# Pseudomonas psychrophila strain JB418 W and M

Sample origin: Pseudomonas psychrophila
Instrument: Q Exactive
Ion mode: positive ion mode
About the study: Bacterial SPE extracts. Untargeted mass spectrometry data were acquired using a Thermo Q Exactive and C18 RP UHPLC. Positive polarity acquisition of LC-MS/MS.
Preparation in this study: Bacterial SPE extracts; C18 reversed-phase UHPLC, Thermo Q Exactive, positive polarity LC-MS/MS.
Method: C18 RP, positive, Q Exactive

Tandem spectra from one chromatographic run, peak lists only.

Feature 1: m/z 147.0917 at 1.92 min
# m/z (Th)	RA
84.045	105
97.008	26
102.055	32
122.020	30
124.015	651
130.029	26
130.050	20
142.026	56
147.092	999

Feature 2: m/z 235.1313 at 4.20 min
# m/z (Th)	RA
84.960	105
95.085	70
107.086	79
119.086	139
121.065	69
133.102	79
159.116	68
161.133	92
177.128	113
235.131	999

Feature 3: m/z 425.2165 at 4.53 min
# m/z (Th)	RA
73.893	256
91.865	480
91.870	426
123.042	999
137.057	316
181.084	399
193.084	255
235.132	233
237.111	361
295.152	381

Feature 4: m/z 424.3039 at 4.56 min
# m/z (Th)	RA
90.977	56
123.042	172
212.237	54
233.057	56
237.110	75
350.295	65
421.731	60
424.306	999

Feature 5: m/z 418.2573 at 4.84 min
# m/z (Th)	RA
67.955	54
88.076	61
124.034	81
133.144	73
418.257	999

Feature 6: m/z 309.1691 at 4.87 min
# m/z (Th)	RA
91.865	251
91.869	203
109.064	222
111.045	176
118.851	201
123.041	231
123.080	368
190.138	183
251.128	329
309.168	999

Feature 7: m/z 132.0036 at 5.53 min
# m/z (Th)	RA
72.938	374
88.004	350
89.002	123
90.903	85
90.948	107
97.009	163
99.003	465
100.024	79
113.964	160
122.019	999

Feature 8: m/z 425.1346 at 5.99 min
# m/z (Th)	RA
91.868	115
106.897	77
121.914	75
123.042	107
130.100	77
220.934	84
252.269	143
346.339	77
357.148	999

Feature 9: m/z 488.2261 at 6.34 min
# m/z (Th)	RA
181.872	34
385.847	38
401.165	236
419.178	999
420.180	90
424.181	35
437.189	107
442.192	86

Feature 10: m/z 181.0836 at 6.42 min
# m/z (Th)	RA
56.965	203
57.935	59
97.991	105
116.972	999
123.042	259
123.080	60
139.988	263
140.069	118
152.164	58
181.084	174

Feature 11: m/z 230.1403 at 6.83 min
# m/z (Th)	RA
91.868	85
103.943	63
189.114	71
202.869	63
224.940	66
230.140	999

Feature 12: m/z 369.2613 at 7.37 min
# m/z (Th)	RA
106.086	112
123.042	69
181.083	71
208.243	56
369.262	999
